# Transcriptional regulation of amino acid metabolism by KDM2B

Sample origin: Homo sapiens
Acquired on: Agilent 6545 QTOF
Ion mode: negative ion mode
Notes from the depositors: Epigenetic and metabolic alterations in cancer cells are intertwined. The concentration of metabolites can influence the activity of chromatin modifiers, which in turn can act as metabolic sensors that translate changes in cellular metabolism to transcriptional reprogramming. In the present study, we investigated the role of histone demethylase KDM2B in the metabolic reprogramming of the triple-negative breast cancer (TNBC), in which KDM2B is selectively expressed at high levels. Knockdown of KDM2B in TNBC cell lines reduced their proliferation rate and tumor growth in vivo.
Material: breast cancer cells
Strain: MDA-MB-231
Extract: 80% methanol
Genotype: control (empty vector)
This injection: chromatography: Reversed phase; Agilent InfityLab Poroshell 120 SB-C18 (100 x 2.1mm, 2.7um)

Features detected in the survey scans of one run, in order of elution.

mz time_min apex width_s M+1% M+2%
209.0033 1.97 4.9e4 9 - -
488.0437 1.97 4.6e4 5 - -
341.0298 1.97 4.5e4 5 - -
102.0182 1.97 4.2e4 16 - -
564.0285 1.97 4.1e4 7 - -
466.0511 1.98 1.6e5 9 - -
144.0337 1.98 8.6e4 17 - -
193.8145 1.98 7.4e4 7 - -
273.9657 1.98 6.9e4 7 - -
845.1846 1.98 6.5e4 4 - -
164.8350 1.98 4.2e4 2 - -
234.0596 1.98 4.1e4 8 - -
264.0102 1.99 1.2e5 5 - -
520.0652 1.99 1.1e5 5 - -
311.0866 1.99 9.7e4 2 - -
106.0212 1.99 5.1e4 78 - -
268.0496 1.99 4.7e4 3 - -
289.1042 1.99 4.4e4 2 - -
929.0830 1.99 4.2e4 9 - -
167.0551 1.99 3.9e4 10 - -
321.0761 2.00 9.1e4 5 - -
460.0439 2.00 8.1e4 9 - -
243.9522 2.00 5.0e4 2 - -
438.0823 2.00 4.5e4 9 - -
295.0935 2.01 1.3e5 3 - -
154.9269 2.01 1.3e5 5 - -
253.9813 2.01 5.9e4 4 - -
88.0025 2.01 5.7e4 32 - -
92.9265 2.02 2.6e5 5 - -
400.0791 2.02 1.8e5 3 - -
94.9235 2.02 1.7e5 4 - -
157.0105 2.02 1.2e5 6 - -
275.0886 2.02 9.4e4 6 - -
294.1586 2.02 6.4e4 3 - -
410.0879 2.02 6.3e4 7 - -
328.0582 2.02 5.8e4 7 - -
198.9170 2.02 5.5e4 5 - -
485.1015 2.03 3.8e5 5 18 9
164.9559 2.03 9.8e4 4 - -
285.1065 2.03 8.1e4 4 - -
253.0959 2.03 7.3e4 4 - -
315.0959 2.03 5.3e4 4 - -
180.9720 2.03 4.9e4 4 - -
368.0591 2.03 4.4e4 4 - -
350.8946 2.03 4.1e4 4 - -
655.1091 2.05 2.2e5 7 30 -
339.0804 2.05 1.3e5 4 - -
244.0456 2.05 1.2e5 4 - -
308.0155 2.05 1.1e5 7 - -
267.9965 2.05 7.8e4 6 - -
569.5581 2.05 6.6e4 7 - -
428.1652 2.05 4.5e4 3 - -
182.9904 2.06 1.4e5 6 - -
92.0055 2.06 1.1e5 704 - -
278.0255 2.06 8.3e4 4 - -
731.1025 2.06 7.4e4 6 50 -
600.1737 2.06 5.7e4 6 - -
589.5303 2.06 5.0e4 8 - -
291.0517 2.06 4.5e4 5 - -
593.1344 2.06 4.2e4 6 - -
717.0349 2.06 3.9e4 5 - -
300.0701 2.06 3.9e4 3 - -
286.0334 2.07 3.3e5 6 10 -
709.1209 2.07 2.9e5 5 23 14
917.2212 2.07 2.6e5 3 91 -
292.0481 2.07 1.6e5 6 - -
649.0999 2.07 1.5e5 5 26 -
224.0326 2.07 9.5e4 6 - -
864.6432 2.07 9.2e4 3 71 -
928.2108 2.07 8.6e4 4 120 -
354.0615 2.07 8.6e4 6 - -
421.0842 2.07 8.6e4 6 - -
304.0611 2.07 8.2e4 5 - -
585.0229 2.07 7.0e4 6 79 -
214.0522 2.07 6.9e4 5 - -
789.0878 2.07 5.5e4 6 - -
844.1720 2.07 5.3e4 4 - -
231.0140 2.07 5.2e4 3 - -
939.7061 2.07 5.0e4 3 - -
126.0547 2.07 4.9e4 6 - -
1118.1398 2.07 4.6e4 3 - -
966.2071 2.07 4.3e4 3 - -
948.4297 2.07 3.9e4 4 - -
627.1404 2.07 3.8e4 6 - -
338.0671 2.08 3.5e5 6 - -
102.0546 2.08 2.3e5 6 - -
322.0717 2.08 1.8e5 4 - -
397.0918 2.08 1.4e5 5 - -
665.0647 2.08 1.1e5 6 26 38
287.9811 2.08 1.1e5 5 - -
100.0753 2.08 1.1e5 3 - -
326.0488 2.08 8.9e4 4 - -
822.1910 2.08 8.7e4 4 70 -
566.5645 2.08 4.2e4 5 - -
163.0235 2.08 4.1e4 3 - -
210.0374 2.09 3.5e5 6 9 -
272.0178 2.09 1.2e5 6 - -
247.0180 2.09 5.6e4 6 - -
415.0768 2.09 5.5e4 3 - -
365.9996 2.09 5.2e4 6 - -
558.5669 2.09 4.7e4 6 - -
277.0862 2.09 4.2e4 4 - -
340.0590 2.09 4.2e4 6 - -
362.1026 2.12 3.0e5 3 14 -
391.1129 2.12 2.3e5 4 22 -
413.0943 2.12 7.6e4 3 - -
424.1358 2.13 3.2e5 4 21 -
226.0717 2.13 3.1e5 4 13 -
299.0373 2.13 2.4e5 5 - -
262.0569 2.13 1.8e5 5 13 -
531.1088 2.13 1.3e5 4 - -
359.0729 2.13 8.4e4 4 - -
932.2141 2.13 8.1e4 4 - -
357.0549 2.13 7.6e4 4 - -
131.0335 2.13 7.3e4 20 - -
163.0389 2.13 6.7e4 3 - -
253.9989 2.13 6.4e4 4 - -
264.0279 2.13 6.3e4 6 - -
296.0772 2.13 5.3e4 4 - -
331.0445 2.13 4.5e4 6 - -
372.1050 2.13 4.4e4 3 - -
441.0809 2.13 4.3e4 5 - -
216.0424 2.14 3.4e5 4 - -
212.0556 2.14 1.7e5 4 - -
111.0185 2.14 1.4e5 7 - -
218.0395 2.14 1.3e5 3 - -
572.1174 2.14 1.1e5 4 26 -
150.0549 2.14 1.0e5 4 - -
278.0433 2.14 9.9e4 4 - -
300.0256 2.14 9.3e4 5 - -
325.9970 2.14 8.6e4 5 - -
341.0384 2.14 8.5e4 4 - -
228.0873 2.14 8.0e4 4 - -
333.0933 2.14 7.9e4 3 - -
230.0663 2.14 6.7e4 4 - -
542.2144 2.14 6.0e4 3 - -
327.0236 2.14 6.0e4 5 - -
451.0366 2.14 5.8e4 3 - -
461.0653 2.14 4.7e4 4 - -
739.9748 2.14 4.5e4 6 - -
596.1333 2.14 4.2e4 3 - -
110.0234 2.15 2.2e5 6 - -
205.0349 2.15 1.2e5 5 - -
545.0999 2.15 8.3e4 4 - -
523.1176 2.15 8.3e4 4 - -
555.0551 2.15 4.5e4 4 - -
338.9883 2.15 4.2e4 32 - -
418.0406 2.16 2.7e5 6 9 -
116.0339 2.16 1.4e5 78 - -
176.0239 2.16 1.4e5 8 - -
346.0569 2.16 1.3e5 11 - -
498.0058 2.16 9.6e4 6 - -
284.0413 2.16 6.5e4 5 - -
328.0475 2.16 4.6e4 4 - -
533.1734 2.16 3.9e4 5 - -
160.0605 2.17 3.4e5 4 - -
663.1138 2.17 2.4e5 5 31 -
358.0184 2.17 1.2e5 5 - -
404.0647 2.17 8.8e4 4 - -
685.0976 2.17 6.0e4 4 - -
316.0420 2.17 5.9e4 8 - -
187.1079 2.17 5.3e4 4 - -
581.0929 2.17 3.9e4 4 - -
99.0073 2.19 3.0e5 6 - -
584.1401 2.19 1.6e5 10 27 -
400.0029 2.19 1.1e5 5 - -
410.0316 2.19 9.9e4 6 - -
440.0222 2.19 9.3e4 7 - -
257.0274 2.19 8.2e4 4 - -
282.0053 2.19 4.7e4 5 - -
419.9874 2.19 4.5e4 5 - -
216.9434 2.19 4.0e4 4 - -
185.0059 2.20 2.5e5 5 - -
294.0583 2.20 1.1e5 4 - -
214.9958 2.20 5.5e4 4 - -
236.9778 2.20 5.1e4 3 - -
330.0352 2.20 4.2e4 3 - -
485.1013 2.21 1.1e5 6 16 -
259.0049 2.21 7.7e4 4 - -
380.0931 2.21 4.2e4 6 - -
279.8581 2.22 6.6e4 5 - -
258.1459 2.22 6.4e4 4 - -
277.8606 2.22 5.8e4 5 - -
276.0256 2.22 4.1e4 5 - -
246.0172 2.24 3.2e5 6 10 -
245.1141 2.24 2.3e5 4 - -
261.0278 2.24 1.7e5 5 - -
272.8724 2.24 4.7e4 5 - -
325.0651 2.25 3.0e5 5 13 3
285.0733 2.25 2.8e5 6 12 -
144.0289 2.25 1.1e5 4 - -
310.8460 2.25 3.9e4 4 - -
403.1295 2.26 5.4e4 5 19 -
361.0425 2.26 4.9e4 5 - -
308.8492 2.26 4.7e4 5 - -
343.1224 2.26 4.2e4 3 - -
190.9277 2.27 2.7e5 7 - -
201.8014 2.27 1.6e5 5 - -
178.0169 2.27 1.1e5 6 - -
132.9450 2.27 1.0e5 35 - -
